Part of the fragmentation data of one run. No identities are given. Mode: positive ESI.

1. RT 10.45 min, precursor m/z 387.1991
|mz|height (%)|
|:-:|:-:|
|123.0415|7|
|155.1421|10|
|181.0815|8|
|185.1525|23|
|215.0509|8|
|297.1672|15|
|324.3307|7|
|325.2086|7|
|327.1751|100|
|328.1778|17|
|357.1887|29|
|385.2470|13|
|385.2917|8|
|387.2003|81|

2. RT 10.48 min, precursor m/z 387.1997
|mz|height (%)|
|:-:|:-:|
|83.0848|8|
|149.0194|8|
|155.1402|6|
|171.0123|8|
|185.1520|13|
|297.1673|8|
|324.3256|8|
|325.2152|6|
|327.1762|100|
|328.1858|13|
|357.1838|16|
|385.2449|10|
|385.2924|8|
|387.1987|59|

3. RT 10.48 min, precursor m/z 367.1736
|mz|height (%)|
|:-:|:-:|
|81.0701|21|
|88.0734|27|
|193.0825|26|
|209.0816|22|
|237.1085|40|
|249.1061|21|
|251.1253|25|
|284.2943|56|
|305.1338|20|
|307.1490|36|
|324.3238|100|
|347.1664|27|
|365.1539|21|
|365.1873|37|

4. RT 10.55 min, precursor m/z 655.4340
|mz|height (%)|
|:-:|:-:|
|445.2720|19|
|446.2719|6|
|460.2946|82|
|461.2985|26|
|462.2988|4|
|655.4301|100|

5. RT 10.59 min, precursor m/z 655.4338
|mz|height (%)|
|:-:|:-:|
|197.0757|5|
|237.1004|4|
|255.1135|4|
|295.1522|6|
|407.2978|8|
|418.2495|7|
|445.2723|34|
|446.2730|5|
|460.2943|95|
|461.2984|38|
|608.3262|6|
|614.3066|8|
|653.3738|10|
|655.4344|100|

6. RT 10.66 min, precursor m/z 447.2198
|mz|height (%)|
|:-:|:-:|
|115.9625|8|
|155.1440|9|
|185.1503|11|
|215.0527|7|
|327.1768|62|
|328.1788|17|
|357.1900|19|
|387.1987|34|
|388.2015|8|
|417.2076|36|
|418.2165|7|
|444.3466|9|
|445.3314|7|
|447.2194|100|

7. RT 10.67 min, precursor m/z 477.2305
|mz|height (%)|
|:-:|:-:|
|185.1510|8|
|215.0507|13|
|256.2988|29|
|284.3335|15|
|307.1083|7|
|327.1777|33|
|328.1789|8|
|357.1796|9|
|387.1979|19|
|417.2084|18|
|447.2175|29|
|448.2192|9|
|475.3215|100|
|477.2274|68|

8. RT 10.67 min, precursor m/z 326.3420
|mz|height (%)|
|:-:|:-:|
|74.0605|5|
|109.0652|6|
|116.9714|7|
|123.0425|6|
|159.1152|5|
|186.2191|7|
|210.8837|6|
|215.8888|13|
|220.8664|4|
|228.8903|6|
|230.8919|5|
|233.8998|10|
|243.8830|7|
|326.3407|100|

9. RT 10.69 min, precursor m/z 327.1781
|mz|height (%)|
|:-:|:-:|
|74.0597|35|
|115.9642|33|
|123.0413|33|
|186.2204|44|
|215.8873|58|
|228.8931|28|
|233.8989|84|
|235.8961|34|
|238.8732|65|
|243.8842|33|
|256.8900|31|
|261.8908|38|
|284.3307|42|
|327.1752|100|

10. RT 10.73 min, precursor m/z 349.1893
|mz|height (%)|
|:-:|:-:|
|177.0891|18|
|291.1231|19|
|291.2277|22|
|293.1318|39|
|347.1729|100|
|347.2566|19|

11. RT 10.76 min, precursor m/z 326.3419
|mz|height (%)|
|:-:|:-:|
|74.0616|7|
|181.0820|8|
|215.8897|16|
|220.8669|19|
|228.8952|6|
|233.8966|15|
|235.8934|6|
|238.8756|12|
|243.8824|8|
|251.9099|10|
|261.8992|6|
|266.1055|5|
|284.3324|6|
|326.3383|100|

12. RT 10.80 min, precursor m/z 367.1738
|mz|height (%)|
|:-:|:-:|
|123.0416|16|
|123.0803|15|
|179.0669|24|
|191.0659|14|
|237.1069|19|
|291.1568|13|
|305.1751|13|
|307.1488|12|
|309.1680|23|
|324.3263|100|
|365.1087|14|
|365.1623|19|
|365.1905|29|
|367.1690|26|

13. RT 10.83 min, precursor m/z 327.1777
|mz|height (%)|
|:-:|:-:|
|118.9682|27|
|123.0408|56|
|183.0639|37|
|186.2220|60|
|195.0978|33|
|197.0748|27|
|228.8951|39|
|233.8981|68|
|243.8794|45|
|255.1174|32|
|261.8916|42|
|268.1208|27|
|325.2012|38|
|327.1747|100|

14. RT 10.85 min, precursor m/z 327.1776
|mz|height (%)|
|:-:|:-:|
|74.0601|15|
|137.0557|24|
|181.0820|15|
|186.2216|30|
|197.0748|24|
|202.8638|14|
|228.8897|21|
|233.9001|35|
|243.8836|38|
|263.8873|25|
|267.1199|23|
|325.1573|18|
|325.1879|23|
|327.1749|100|

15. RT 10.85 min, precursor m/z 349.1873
|mz|height (%)|
|:-:|:-:|
|123.0409|36|
|173.1266|28|
|223.0937|25|
|277.1462|37|
|289.1377|58|
|291.1527|79|
|293.1344|41|
|331.1859|30|
|347.1772|100|
|347.2141|41|
|347.2564|39|

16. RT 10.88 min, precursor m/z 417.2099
|mz|height (%)|
|:-:|:-:|
|99.0792|4|
|123.1153|6|
|181.0830|4|
|185.1544|21|
|215.0501|5|
|245.0623|6|
|297.1656|14|
|327.1755|100|
|328.1787|10|
|357.1858|35|
|387.1954|44|
|388.2009|9|
|415.3025|4|
|417.2060|81|

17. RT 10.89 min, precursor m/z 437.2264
|mz|height (%)|
|:-:|:-:|
|120.9668|4|
|123.0407|8|
|181.0811|5|
|209.0754|11|
|235.1304|7|
|253.1028|5|
|263.1246|5|
|267.1146|7|
|351.1888|5|
|377.2282|6|
|379.1678|9|
|434.2615|6|
|435.2260|26|
|437.2324|100|

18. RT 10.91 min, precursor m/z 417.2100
|mz|height (%)|
|:-:|:-:|
|125.1315|9|
|185.1529|18|
|215.0538|12|
|297.1663|9|
|327.1419|8|
|327.1768|97|
|328.1796|22|
|357.1863|32|
|387.1981|49|
|388.1971|12|
|415.1934|9|
|415.2446|7|
|415.2997|7|
|417.2059|100|

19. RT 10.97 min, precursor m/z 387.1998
|mz|height (%)|
|:-:|:-:|
|185.1519|10|
|215.0504|4|
|296.3282|5|
|297.1638|6|
|324.3260|7|
|325.2117|4|
|327.1762|100|
|328.1800|18|
|329.1831|5|
|357.1863|31|
|358.1920|5|
|385.2277|10|
|385.2903|6|
|387.1956|58|

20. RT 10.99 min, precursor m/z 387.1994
|mz|height (%)|
|:-:|:-:|
|125.1300|7|
|181.0826|7|
|185.1522|20|
|197.0749|8|
|215.0547|8|
|296.3208|8|
|297.1686|10|
|324.3242|9|
|325.2117|8|
|327.1768|98|
|328.1793|21|
|357.1866|28|
|385.2887|14|
|387.1964|100|

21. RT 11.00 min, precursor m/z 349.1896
|mz|height (%)|
|:-:|:-:|
|140.0724|21|
|193.0785|19|
|235.0928|19|
|237.1075|30|
|263.1197|19|
|291.1183|36|
|291.1594|36|
|293.1389|27|
|293.1705|26|
|305.1436|17|
|333.1663|16|
|347.1725|100|
|347.2139|29|

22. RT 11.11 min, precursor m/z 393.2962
|mz|height (%)|
|:-:|:-:|
|193.0806|6|
|205.0819|5|
|209.0790|8|
|219.0953|6|
|279.1522|6|
|335.1814|8|
|391.2046|100|
|393.2920|7|

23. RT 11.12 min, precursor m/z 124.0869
|mz|height (%)|
|:-:|:-:|
|62.9297|6|
|77.0381|5|
|79.0545|17|
|81.0698|16|
|106.0635|36|
|107.0704|11|
|120.0794|10|
|121.0857|31|
|122.0951|100|
|124.0861|18|

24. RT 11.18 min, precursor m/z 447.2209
|mz|height (%)|
|:-:|:-:|
|123.0399|9|
|185.1503|15|
|215.0509|15|
|245.0624|16|
|327.1750|74|
|328.1812|11|
|357.1861|11|
|387.1977|26|
|389.2193|10|
|417.2074|47|
|418.2052|9|
|445.2616|12|
|445.3629|18|
|447.2167|100|

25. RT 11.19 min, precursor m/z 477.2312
|mz|height (%)|
|:-:|:-:|
|85.1009|4|
|123.0422|7|
|228.2660|5|
|245.0598|9|
|256.2976|38|
|284.3258|6|
|327.1764|22|
|357.1869|7|
|387.1953|16|
|417.2071|17|
|447.2154|17|
|448.2195|6|
|475.3223|100|
|477.2278|46|

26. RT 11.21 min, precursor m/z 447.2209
|mz|height (%)|
|:-:|:-:|
|83.0855|7|
|185.1529|11|
|215.0498|15|
|245.0621|13|
|327.1753|93|
|328.1760|20|
|357.1864|22|
|387.1961|34|
|388.1983|10|
|389.2121|8|
|417.2026|72|
|418.2079|10|
|445.3280|12|
|447.2159|100|

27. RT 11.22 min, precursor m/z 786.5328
|mz|height (%)|
|:-:|:-:|
|122.0954|21|
|124.0857|100|
|125.0887|8|
|439.1964|5|
|495.2620|28|
|496.2682|9|
|551.3244|41|
|552.3282|16|
|607.3854|45|
|608.3892|18|
|609.3913|5|
|663.4471|34|
|664.4521|14|
|665.4542|5|

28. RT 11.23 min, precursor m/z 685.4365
|mz|height (%)|
|:-:|:-:|
|685.4297|100|

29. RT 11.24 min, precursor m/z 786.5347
|mz|height (%)|
|:-:|:-:|
|122.0956|24|
|124.0855|100|
|125.0893|8|
|439.1994|4|
|495.2621|26|
|496.2668|10|
|551.3238|33|
|552.3253|12|
|607.3850|42|
|608.3882|16|
|663.4484|37|
|664.4506|19|

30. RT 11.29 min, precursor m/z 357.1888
|mz|height (%)|
|:-:|:-:|
|69.0684|6|
|90.9735|5|
|115.9615|7|
|123.0813|6|
|123.1178|7|
|155.1400|6|
|185.1532|13|
|297.1688|7|
|327.1742|100|
|328.1783|22|
|355.1463|7|
|355.1841|14|
|355.2806|9|
|357.1882|43|

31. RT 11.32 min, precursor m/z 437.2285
|mz|height (%)|
|:-:|:-:|
|123.0387|8|
|137.0560|6|
|209.0787|7|
|235.1278|5|
|237.1101|5|
|267.1180|6|
|279.1215|6|
|293.1374|5|
|317.2042|5|
|345.1113|6|
|379.2082|8|
|435.2130|15|
|435.2543|15|
|437.2345|100|

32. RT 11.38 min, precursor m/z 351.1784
|mz|height (%)|
|:-:|:-:|
|179.0685|6|
|181.0793|9|
|195.1019|6|
|209.0770|12|
|221.0204|5|
|221.1155|6|
|235.0892|8|
|235.1293|7|
|275.1305|6|
|291.1554|9|
|293.1336|21|
|293.1663|8|
|349.1817|100|
|351.1732|35|

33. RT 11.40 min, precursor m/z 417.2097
|mz|height (%)|
|:-:|:-:|
|133.9731|4|
|185.0414|5|
|185.1508|15|
|193.0840|5|
|297.1637|10|
|321.1448|4|
|327.1746|100|
|328.1804|16|
|357.1875|23|
|358.1880|5|
|387.1942|52|
|388.1961|11|
|415.2408|5|
|417.2049|68|

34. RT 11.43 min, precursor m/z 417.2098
|mz|height (%)|
|:-:|:-:|
|83.0866|8|
|155.1417|4|
|185.1513|12|
|245.0592|7|
|327.1743|100|
|328.1763|11|
|357.1837|14|
|387.1968|38|
|388.1948|6|
|415.1370|5|
|415.1935|4|
|415.2397|5|
|417.2062|68|

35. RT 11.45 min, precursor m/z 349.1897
|mz|height (%)|
|:-:|:-:|
|80.9476|23|
|165.0504|24|
|181.0780|22|
|193.0828|31|
|223.0874|26|
|235.0924|30|
|275.1091|33|
|289.1425|34|
|291.1212|27|
|291.1507|38|
|293.1324|69|
|347.1354|38|
|347.1699|100|
|347.2499|24|

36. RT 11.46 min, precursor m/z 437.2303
|mz|height (%)|
|:-:|:-:|
|163.0731|6|
|177.0879|4|
|209.0747|5|
|235.1311|5|
|251.1200|7|
|263.1232|5|
|279.1518|5|
|291.1891|5|
|293.1381|7|
|310.0872|5|
|313.1621|5|
|435.2126|13|
|435.3076|5|
|437.2338|100|

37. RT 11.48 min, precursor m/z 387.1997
|mz|height (%)|
|:-:|:-:|
|69.0689|5|
|185.1525|17|
|296.3263|4|
|297.1646|7|
|324.3224|4|
|325.2065|8|
|327.1735|100|
|328.1770|10|
|357.1840|14|
|385.2347|9|
|385.2896|6|
|387.1954|75|

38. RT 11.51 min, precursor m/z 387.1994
|mz|height (%)|
|:-:|:-:|
|155.1404|8|
|183.0601|7|
|185.1499|6|
|215.0514|5|
|237.1069|6|
|297.1644|10|
|325.2087|5|
|327.1741|100|
|328.1727|13|
|357.1849|25|
|358.1844|5|
|385.1935|5|
|385.2322|11|
|385.2906|11|

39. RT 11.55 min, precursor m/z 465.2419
|mz|height (%)|
|:-:|:-:|
|123.0404|52|
|179.0665|50|
|181.0818|36|
|195.0933|33|
|203.0993|47|
|209.0751|40|
|221.1108|47|
|235.1300|42|
|329.1773|37|
|375.2010|48|
|403.1876|44|
|407.1994|37|
|463.2097|100|
|463.2935|94|

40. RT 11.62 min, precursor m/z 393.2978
|mz|height (%)|
|:-:|:-:|
|123.0407|6|
|207.1345|4|
|237.1059|6|
|261.1439|4|
|307.1512|5|
|323.1408|4|
|333.1617|7|
|335.1837|6|
|391.2021|100|
|393.2921|12|

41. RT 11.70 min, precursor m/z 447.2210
|mz|height (%)|
|:-:|:-:|
|69.0691|8|
|155.1414|9|
|185.1526|15|
|215.0492|16|
|245.0609|20|
|327.1748|100|
|328.1758|18|
|357.1826|22|
|387.1986|26|
|388.1951|7|
|417.2057|58|
|418.2037|8|
|445.2771|7|
|445.3251|9|

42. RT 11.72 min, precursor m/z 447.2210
|mz|height (%)|
|:-:|:-:|
|69.0698|5|
|83.0844|5|
|123.0418|9|
|185.1516|12|
|215.0496|7|
|245.0585|10|
|327.1748|71|
|328.1774|17|
|357.1826|17|
|387.1969|39|
|417.2065|52|
|418.2067|14|
|445.3303|10|
|447.2153|100|

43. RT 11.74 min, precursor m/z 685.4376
|mz|height (%)|
|:-:|:-:|
|137.0056|39|
|137.0570|14|
|151.0336|13|
|153.0009|44|
|171.0104|55|
|173.0055|13|
|174.0131|10|
|197.0756|12|
|267.1211|11|
|407.2973|100|
|408.3065|11|
|667.5869|14|
|683.3564|15|
|683.6072|20|

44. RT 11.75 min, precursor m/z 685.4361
|mz|height (%)|
|:-:|:-:|
|123.0367|2|
|137.0049|4|
|153.0003|2|
|154.9997|3|
|155.0204|3|
|171.0115|9|
|173.0077|2|
|267.1169|2|
|391.3036|2|
|407.2946|13|
|408.2961|6|
|683.3769|3|
|683.6191|3|
|685.4286|100|

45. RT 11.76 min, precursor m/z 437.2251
|mz|height (%)|
|:-:|:-:|
|90.9770|9|
|123.0412|15|
|163.0726|7|
|191.0626|7|
|193.0779|10|
|235.1306|9|
|249.1028|7|
|309.1626|7|
|375.2036|7|
|379.1693|9|
|379.2006|9|
|435.2043|23|
|435.2695|11|
|437.2305|100|

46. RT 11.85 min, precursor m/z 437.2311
|mz|height (%)|
|:-:|:-:|
|123.0394|10|
|132.9864|6|
|177.0846|6|
|181.0798|10|
|193.0819|9|
|211.0931|6|
|237.1049|7|
|267.1179|8|
|293.1278|9|
|302.1690|5|
|367.1796|5|
|379.1965|7|
|435.2233|20|
|437.2295|100|

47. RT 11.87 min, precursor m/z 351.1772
|mz|height (%)|
|:-:|:-:|
|80.9441|12|
|90.9753|11|
|193.0821|6|
|209.0748|5|
|233.1090|6|
|237.1040|17|
|261.1467|5|
|293.1304|13|
|295.1558|7|
|349.1790|100|
|351.1738|29|

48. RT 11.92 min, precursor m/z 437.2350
|mz|height (%)|
|:-:|:-:|
|123.0402|6|
|124.0856|9|
|181.0813|7|
|209.0776|5|
|251.1257|5|
|267.1161|6|
|297.1244|5|
|307.1039|4|
|371.1998|5|
|379.1662|5|
|435.1730|10|
|435.2156|19|
|435.2660|8|
|437.2302|100|

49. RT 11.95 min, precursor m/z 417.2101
|mz|height (%)|
|:-:|:-:|
|83.0855|7|
|185.0430|8|
|185.1536|10|
|215.0492|6|
|297.1630|8|
|321.1428|4|
|327.1748|87|
|328.1833|8|
|349.1807|5|
|357.1825|18|
|358.1909|8|
|387.1942|37|
|388.1980|8|
|417.2062|100|

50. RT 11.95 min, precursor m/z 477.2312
|mz|height (%)|
|:-:|:-:|
|215.0507|5|
|256.2973|16|
|284.3287|4|
|327.1751|9|
|417.2026|5|
|447.2158|10|
|475.3200|100|

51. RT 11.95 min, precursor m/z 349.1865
|mz|height (%)|
|:-:|:-:|
|123.0400|26|
|163.0725|19|
|165.0481|16|
|179.0655|27|
|205.1153|20|
|235.0912|21|
|291.1177|15|
|291.1549|41|
|293.1346|49|
|347.1753|100|
|347.2477|32|

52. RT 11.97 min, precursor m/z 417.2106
|mz|height (%)|
|:-:|:-:|
|69.0709|7|
|83.0850|7|
|90.9777|8|
|185.1526|18|
|245.0606|8|
|297.1619|6|
|321.1387|7|
|327.1754|100|
|328.1787|10|
|357.1817|28|
|359.2173|7|
|387.1957|48|
|415.2542|11|
|415.2985|11|

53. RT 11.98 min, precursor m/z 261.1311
|mz|height (%)|
|:-:|:-:|
|147.0798|6|
|170.9849|4|
|205.0487|5|
|259.1115|12|
|261.1286|100|

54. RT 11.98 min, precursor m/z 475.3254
|mz|height (%)|
|:-:|:-:|
|215.0512|3|
|245.0598|2|
|275.0731|2|
|305.0768|1|
|327.1723|11|
|357.1840|3|
|387.1959|4|
|417.2067|9|
|447.2101|7|
|448.2119|2|
|473.3390|12|
|473.3930|2|
|473.4287|2|
|475.3205|100|

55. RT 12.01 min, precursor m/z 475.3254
|mz|height (%)|
|:-:|:-:|
|179.0649|1|
|185.1515|2|
|215.0508|2|
|245.0628|2|
|327.1736|8|
|328.1823|1|
|357.1891|2|
|387.1932|4|
|417.2054|9|
|447.2144|7|
|472.2503|2|
|472.3288|1|
|473.3449|13|
|475.3205|100|

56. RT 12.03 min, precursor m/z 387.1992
|mz|height (%)|
|:-:|:-:|
|80.9464|7|
|90.9748|9|
|91.0536|15|
|155.1393|10|
|185.1505|17|
|296.3284|11|
|324.3227|34|
|325.3269|9|
|327.1744|100|
|328.1766|15|
|357.1846|24|
|385.2576|9|
|385.2879|15|
|387.1952|78|

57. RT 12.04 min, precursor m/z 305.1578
|mz|height (%)|
|:-:|:-:|
|91.0541|59|
|212.2330|92|
|249.1075|48|
|303.1350|100|
|303.1968|24|

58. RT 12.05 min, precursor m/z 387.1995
|mz|height (%)|
|:-:|:-:|
|80.9474|7|
|91.0529|12|
|125.1326|6|
|185.1511|9|
|296.3285|20|
|297.1651|10|
|324.3238|23|
|325.2073|7|
|325.3291|7|
|327.1740|100|
|328.1797|13|
|357.1858|19|
|385.2895|12|
|387.1963|48|

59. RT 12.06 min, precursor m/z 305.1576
|mz|height (%)|
|:-:|:-:|
|91.0549|3|
|212.2364|2|
|245.0612|3|
|247.0887|3|
|249.1106|3|
|303.1381|13|
|305.1538|100|

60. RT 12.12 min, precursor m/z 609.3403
|mz|height (%)|
|:-:|:-:|
|90.9754|1|
|158.9645|1|
|200.9494|11|
|201.9554|1|
|216.9192|1|
|226.9483|1|
|283.2634|1|
|311.2938|1|
|336.9234|2|
|404.9080|1|
|606.3312|1|
|607.3203|3|
|609.3339|100|

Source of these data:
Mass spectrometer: maXis
Run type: blank
